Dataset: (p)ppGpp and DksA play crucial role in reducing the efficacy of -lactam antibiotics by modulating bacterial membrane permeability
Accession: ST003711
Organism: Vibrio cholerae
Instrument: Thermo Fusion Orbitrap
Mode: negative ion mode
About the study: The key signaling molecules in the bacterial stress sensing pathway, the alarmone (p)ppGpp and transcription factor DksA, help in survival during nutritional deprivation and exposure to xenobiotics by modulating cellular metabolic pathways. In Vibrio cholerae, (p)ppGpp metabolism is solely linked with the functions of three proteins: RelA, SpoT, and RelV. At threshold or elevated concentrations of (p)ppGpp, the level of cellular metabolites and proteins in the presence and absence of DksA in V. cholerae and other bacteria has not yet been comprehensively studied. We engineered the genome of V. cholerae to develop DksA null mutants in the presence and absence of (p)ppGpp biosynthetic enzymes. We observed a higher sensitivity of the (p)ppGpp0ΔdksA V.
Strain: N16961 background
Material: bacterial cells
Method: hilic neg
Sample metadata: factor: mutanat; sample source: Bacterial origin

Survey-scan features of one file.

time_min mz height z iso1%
5.43 888.9686 1.6e4 2 139
5.43 143.9784 1.2e4 - -
5.43 261.9788 1.0e4 - -
5.43 402.1175 8.2e3 - -
5.43 324.9138 7.2e3 - -
5.43 208.8761 6.1e3 - -
5.43 118.0409 5.8e3 - -
5.46 202.9874 5.1e4 1 7
5.46 128.9594 4.8e4 - -
5.46 242.0519 4.6e4 - -
5.46 187.1088 1.6e4 - -
5.46 477.1728 1.6e4 - -
5.46 500.6578 1.5e4 2 49
5.46 244.1304 9.3e3 - -
5.46 290.8406 9.1e3 - -
5.46 966.5156 9.1e3 2 93
5.46 326.1458 8.5e3 - -
5.46 259.0937 7.6e3 - -
5.46 356.7416 6.3e3 - -
5.46 290.9627 5.7e3 - -
5.49 146.0821 4.4e4 - -
5.49 326.1095 3.3e4 - -
5.49 359.1197 3.2e4 - -
5.49 205.0830 2.6e4 - -
5.49 200.0331 1.2e4 - -
5.49 314.8850 1.1e4 - -
5.49 338.9293 8.7e3 - -
5.49 410.9870 7.3e3 - -
5.49 95.0137 7.3e3 - -
5.49 260.9804 7.2e3 - -
5.49 244.0230 7.1e3 - -
5.49 269.0880 6.9e3 - -
5.49 388.8178 6.5e3 - -
5.49 345.1782 6.2e3 - -
5.49 354.7444 5.9e3 - -
5.49 164.0352 5.8e3 - -
5.49 285.0830 5.7e3 - -
5.49 264.8378 5.7e3 - -
5.49 284.8063 5.5e3 - -
5.49 266.8349 5.5e3 - -
5.49 316.8824 5.3e3 - -
5.49 292.8378 5.3e3 - -
5.52 225.0616 6.1e4 1 10
5.52 214.0488 3.1e4 - -
5.52 91.0035 2.5e4 - -
5.52 200.0565 2.4e4 - -
5.52 339.1410 2.4e4 - -
5.52 296.1352 2.1e4 - -
5.52 240.9524 1.7e4 - -
5.52 337.0545 1.7e4 - -
5.52 367.1055 1.6e4 - -
5.52 213.0173 1.4e4 - -
5.52 280.8117 1.3e4 - -
5.52 230.9234 1.3e4 - -
5.52 190.0042 1.2e4 - -
5.52 364.8953 1.2e4 - -
5.52 362.8981 1.1e4 - -
5.52 327.9320 1.1e4 - -
5.52 328.9005 1.0e4 - -
5.52 313.0100 1.0e4 - -
5.52 509.6630 9.6e3 2 52
5.52 198.0748 8.0e3 - -
5.52 727.3821 8.0e3 - -
5.52 288.9656 7.8e3 - -
5.52 238.0253 7.6e3 - -
5.52 401.8646 6.6e3 - -
5.52 298.9109 5.8e3 - -
5.52 380.7866 5.7e3 - -
5.52 421.0161 4.9e3 - -
5.52 214.9496 4.8e3 - -
5.52 404.8306 4.8e3 - -
5.55 360.1302 5.5e4 1 17
5.55 131.0348 3.7e4 - -
5.55 216.0514 2.2e4 - -
5.55 203.0561 2.0e4 - -
5.55 85.0293 2.0e4 - -
5.55 222.0619 1.5e4 - -
5.55 282.8089 1.3e4 - -
5.55 264.0281 1.3e4 - -
5.55 218.0225 1.2e4 - -
5.55 329.9291 1.0e4 - -
5.55 323.0388 1.0e4 - -
5.55 159.0298 1.0e4 - -
5.55 306.8535 1.0e4 - -
5.55 125.0243 9.8e3 - -
5.55 143.9155 9.7e3 - -
5.55 386.9426 9.0e3 - -
5.55 277.0333 8.0e3 - -
5.55 216.9078 7.6e3 - -
5.55 144.0382 7.5e3 - -
5.55 262.0700 6.8e3 - -
5.55 288.8823 6.5e3 - -
5.55 403.8619 6.4e3 - -
5.55 202.0263 6.1e3 - -
5.55 224.9784 5.8e3 - -
5.55 366.8925 5.5e3 - -
5.55 382.8864 5.3e3 - -
5.55 93.0344 5.0e3 - -
5.55 388.9398 5.0e3 - -
5.55 435.0316 5.0e3 - -
5.58 201.0255 4.9e4 1 7
5.58 253.9993 4.1e4 - -
5.58 278.0438 3.5e4 - -
5.58 192.9586 1.6e4 - -
5.58 255.9964 1.4e4 - -
5.58 254.9680 1.4e4 - -
5.58 213.1246 1.4e4 - -
5.58 304.8571 1.2e4 - -
5.58 170.0458 1.0e4 - -
5.58 103.0399 8.5e3 - -
5.58 352.9451 7.4e3 - -
5.58 195.0510 6.4e3 - -
5.58 351.9765 5.6e3 - -
5.58 198.0174 5.4e3 - -
5.58 156.0665 5.3e3 - -
5.58 125.9001 5.1e3 - -
5.61 318.9760 2.8e4 - -
5.61 218.0064 1.6e4 - -
5.61 392.9086 1.3e4 - -
5.61 236.9714 1.2e4 - -
5.61 394.9055 9.2e3 - -
5.61 90.0276 7.1e3 - -
5.61 226.9367 6.5e3 - -
5.61 300.9647 6.1e3 - -
5.61 468.8384 5.8e3 - -
5.61 402.8338 5.6e3 - -
5.64 203.1037 2.0e4 - -
5.64 344.1828 1.9e4 - -
5.64 132.9994 1.5e4 - -
5.64 343.0203 1.3e4 - -
5.64 320.9731 1.2e4 - -
5.64 212.0331 9.9e3 - -
5.64 133.0298 7.5e3 - -
5.64 256.1556 7.2e3 - -
5.64 144.0664 6.1e3 - -
5.64 360.1779 5.0e3 - -
5.67 304.9918 4.6e4 - -
5.67 268.9473 2.5e4 - -
5.67 289.0179 2.5e4 - -
5.67 206.9468 2.3e4 - -
5.67 133.0328 1.9e4 - -
5.67 246.9001 1.7e4 - -
5.67 130.0509 1.6e4 - -
5.67 228.9288 1.4e4 - -
5.67 342.9476 1.4e4 - -
5.67 132.9962 1.2e4 - -
5.67 190.9728 1.0e4 - -
5.67 214.9601 7.5e3 - -
5.67 247.9734 6.8e3 - -
5.67 135.0207 5.9e3 - -
5.67 344.8773 5.1e3 - -
5.70 244.9028 4.4e4 - -
5.70 144.9732 2.8e4 - -
5.70 318.8354 2.3e4 - -
5.70 320.8327 2.0e4 - -
5.70 394.7653 1.5e4 - -
5.70 254.9317 1.4e4 - -
5.70 302.8615 1.4e4 - -
5.70 661.7880 1.3e4 2 79
5.70 285.9294 1.2e4 - -
5.70 392.7681 1.1e4 - -
5.70 252.9734 1.1e4 - -
5.70 342.8799 8.8e3 - -
5.70 378.7905 8.5e3 - -
5.70 468.6980 8.4e3 - -
5.70 376.7941 7.5e3 - -
5.70 133.0311 7.4e3 - -
5.70 208.9440 6.8e3 - -
5.70 322.8303 6.7e3 - -
5.70 366.9243 6.5e3 - -
5.70 248.9552 5.8e3 - -
5.70 418.8100 5.8e3 - -
5.70 467.2440 5.4e3 - -
5.70 354.8121 5.0e3 - -
5.70 326.9060 4.9e3 - -
5.70 230.9258 4.9e3 - -
5.73 234.9759 3.3e4 - -
5.73 244.0828 1.8e4 - -
5.73 117.0555 6.9e3 - -
5.73 316.7282 6.6e3 - -
5.73 169.0869 6.6e3 - -
5.73 233.9658 6.5e3 - -
5.73 124.0402 6.1e3 - -
5.73 470.6952 5.7e3 - -
5.73 220.9960 5.7e3 - -
5.73 416.8126 4.9e3 - -
5.76 145.0141 2.0e4 - -
5.76 314.7310 1.3e4 - -
5.76 589.2841 9.5e3 - -
5.76 238.8011 7.6e3 - -
5.76 262.8456 7.6e3 - -
5.76 159.1025 7.1e3 - -
5.76 264.8428 5.9e3 - -
5.76 612.8003 5.5e3 - -
5.76 213.1497 5.1e3 - -
5.79 261.0552 5.5e4 - -
5.79 258.0814 3.5e4 - -
5.79 185.0455 2.3e4 - -
5.79 141.0556 2.1e4 - -
5.79 295.0340 1.9e4 - -
5.79 215.9368 1.8e4 - -
5.79 331.0107 1.5e4 - -
5.79 368.9666 1.5e4 - -
5.79 174.9924 1.3e4 - -
5.79 97.0657 1.3e4 - -
5.79 173.0819 7.9e3 - -
5.79 125.0355 7.7e3 - -
5.79 336.7782 7.3e3 - -
5.79 314.9803 6.8e3 - -
5.79 246.8143 6.7e3 - -
5.79 312.7338 6.5e3 - -
5.79 159.9922 6.2e3 - -
5.79 175.0724 5.7e3 - -
5.79 310.9942 5.6e3 - -
5.79 296.9189 5.5e3 - -
5.79 134.9255 5.4e3 - -
5.79 392.8803 4.9e3 - -
5.82 116.9723 3.3e4 - -
5.82 134.9432 2.8e4 - -
5.82 191.0673 2.4e4 - -
5.82 616.2951 1.0e4 - -
5.82 330.1673 8.4e3 - -
5.82 346.7887 8.4e3 - -
5.82 286.8902 7.9e3 - -
5.82 240.7982 6.7e3 - -
5.82 238.9941 6.5e3 - -
5.82 388.6636 6.2e3 - -
5.82 338.7755 5.8e3 - -
5.82 171.0661 5.8e3 - -
5.82 124.0014 5.4e3 - -
5.82 159.0662 5.4e3 - -
5.82 396.6767 5.3e3 - -
5.82 110.0246 5.2e3 - -
5.82 137.9178 5.2e3 - -
5.82 360.8225 5.1e3 - -
5.82 159.9652 5.0e3 - -
5.82 387.2755 4.9e3 - -
5.82 390.6610 4.8e3 - -
5.85 260.1335 1.4e4 - -
5.85 604.7859 9.9e3 - -
5.85 346.1623 8.6e3 - -
5.85 110.8999 7.9e3 - -
5.85 322.7441 7.3e3 - -
5.85 320.7469 7.0e3 - -
5.85 370.8333 5.1e3 - -
5.88 784.1505 4.5e4 1 25
5.88 98.9667 3.7e4 - -
5.88 548.3074 2.3e4 - -
5.88 145.0505 1.8e4 - -
5.88 158.9950 1.2e4 - -
5.88 270.8587 1.1e4 - -
5.88 391.0212 7.8e3 - -
5.88 227.0329 7.6e3 - -
5.88 144.0453 6.0e3 - -
5.88 298.7569 5.1e3 - -
5.88 442.7684 5.1e3 - -
5.88 344.8487 5.1e3 - -
5.88 328.8174 4.8e3 - -
5.91 188.0564 6.0e4 - -
5.91 588.2531 5.6e4 - -
5.91 403.5558 3.5e4 2 38
5.91 205.0830 1.9e4 - -
5.91 189.0881 1.1e4 - -
5.91 167.8775 7.8e3 - -
5.93 257.9345 6.1e4 - -
5.93 156.0302 2.7e4 - -
5.93 267.9634 1.7e4 - -
5.93 448.2022 1.0e4 - -
5.93 277.0866 6.9e3 - -
5.96 132.9955 5.2e4 - -
5.96 766.1089 3.9e4 - -
5.96 739.0296 3.8e4 - -
5.96 132.9976 3.3e4 - -
5.96 130.0509 3.1e4 - -
5.96 244.0140 3.1e4 - -
5.96 316.1516 2.4e4 - -
5.96 576.0024 2.3e4 - -
5.96 591.9764 2.2e4 - -
5.96 114.0195 2.2e4 - -
5.96 723.0561 2.2e4 - -
5.96 245.0781 1.9e4 - -
5.96 264.9659 1.9e4 - -
5.96 332.1467 1.4e4 - -
5.96 239.0675 1.3e4 - -
5.96 399.0466 1.3e4 - -
5.96 160.0250 1.2e4 - -
5.96 436.2074 1.1e4 - -
5.96 185.0051 1.0e4 - -
5.96 804.0651 9.7e3 - -
5.96 189.0404 8.1e3 - -
5.96 114.9881 5.6e3 - -
5.99 72.9929 6.1e4 - -
5.99 243.0624 5.6e4 - -
5.99 644.0305 5.5e4 1 17
5.99 716.0518 4.6e4 - -
5.99 228.0488 4.5e4 - -
5.99 146.0277 4.0e4 - -
5.99 500.0904 3.7e4 - -
5.99 218.0670 3.5e4 - -
5.99 245.9713 3.3e4 - -
5.99 352.9970 3.3e4 - -
5.99 701.0741 2.8e4 - -
5.99 130.0394 2.8e4 - -
5.99 829.0403 2.7e4 - -
5.99 133.4231 2.7e4 - -
5.99 132.6068 2.5e4 - -
5.99 317.0992 2.4e4 - -
5.99 274.0570 2.2e4 - -
5.99 230.0073 2.1e4 - -
5.99 149.0534 2.1e4 - -
5.99 200.0564 2.0e4 - -
5.99 261.9869 1.9e4 - -
5.99 415.1839 1.7e4 - -
5.99 337.0632 1.7e4 - -
5.99 354.9942 1.6e4 - -
5.99 177.0404 1.5e4 - -
5.99 356.9929 1.4e4 - -
5.99 373.1730 1.4e4 - -
5.99 302.1360 1.4e4 - -
5.99 792.0876 1.3e4 - -
5.99 754.0080 1.3e4 - -
5.99 359.1574 1.3e4 - -
5.99 351.0143 1.1e4 - -
5.99 332.0525 1.1e4 - -
5.99 355.0351 1.0e4 - -
5.99 145.8520 1.0e4 - -
5.99 158.9389 9.9e3 - -
5.99 113.0606 8.5e3 - -
5.99 685.1001 7.8e3 - -
5.99 246.0211 7.5e3 - -
5.99 232.9395 7.1e3 - -
6.02 191.0673 5.3e4 - -
6.02 123.9020 4.1e4 - -
6.02 134.8660 3.8e4 - -
6.02 132.9947 3.3e4 - -
6.02 539.0093 3.0e4 - -
6.02 136.8630 2.4e4 - -
6.02 717.2955 2.4e4 1 32
6.02 125.9001 2.2e4 - -
6.02 278.0884 1.9e4 - -
6.02 466.9776 1.9e4 - -
6.02 204.0046 1.7e4 - -
6.02 319.9252 1.6e4 - -
6.02 230.0671 1.6e4 - -
6.02 338.0261 1.3e4 - -
6.02 241.1811 1.2e4 - -
6.02 378.0979 1.2e4 - -
6.02 628.0573 1.1e4 - -
6.02 136.8623 8.9e3 - -
6.02 214.0333 8.6e3 - -
6.05 302.5337 5.7e4 2 23
6.05 356.0156 5.1e4 - -
6.05 523.1683 2.8e4 - -
6.05 228.0518 2.6e4 - -
6.05 94.0660 1.8e4 - -
6.05 308.0989 1.8e4 - -
6.05 541.0251 1.7e4 - -
6.05 317.0395 1.5e4 - -
6.05 391.9560 1.1e4 - -
6.05 588.0759 1.1e4 - -
6.08 344.0403 6.1e4 - -
6.08 156.0665 6.0e4 - -
6.08 145.5773 5.2e4 - -
6.08 146.5162 5.1e4 - -
6.08 495.1016 4.2e4 - -
6.08 183.9707 4.1e4 - -
6.08 294.0833 3.7e4 - -
6.08 455.0976 3.6e4 1 23
6.08 262.0570 2.6e4 - -
6.08 689.0880 2.5e4 - -
6.08 118.9985 2.4e4 - -
6.08 307.0802 1.6e4 - -
6.08 288.1204 1.5e4 - -
6.08 244.0465 1.4e4 - -
6.08 360.0706 1.3e4 - -
6.08 442.0162 1.1e4 - -
6.08 432.1029 9.7e3 - -
6.08 100.0402 9.0e3 - -
6.08 185.0819 8.8e3 - -
6.08 303.0836 8.3e3 - -
6.08 371.0158 5.9e3 - -
6.08 125.0244 5.6e3 - -
6.08 121.0391 5.5e3 - -
6.11 281.9694 6.1e4 - -
6.11 146.0244 5.9e4 - -
6.11 260.0890 5.1e4 - -
6.11 406.5428 5.0e4 - -
6.11 165.0193 4.6e4 - -
6.11 806.3439 4.2e4 - -
6.11 274.1047 3.7e4 - -
6.11 316.0845 3.6e4 - -
6.11 179.0197 2.9e4 - -
6.11 485.0583 2.6e4 - -
6.11 726.2135 2.4e4 - -
6.11 256.0230 2.4e4 - -
6.11 145.9416 2.4e4 - -
6.11 145.0141 2.2e4 - -
6.11 215.1038 2.1e4 - -
6.11 129.0323 2.1e4 - -
6.11 185.0568 1.9e4 - -
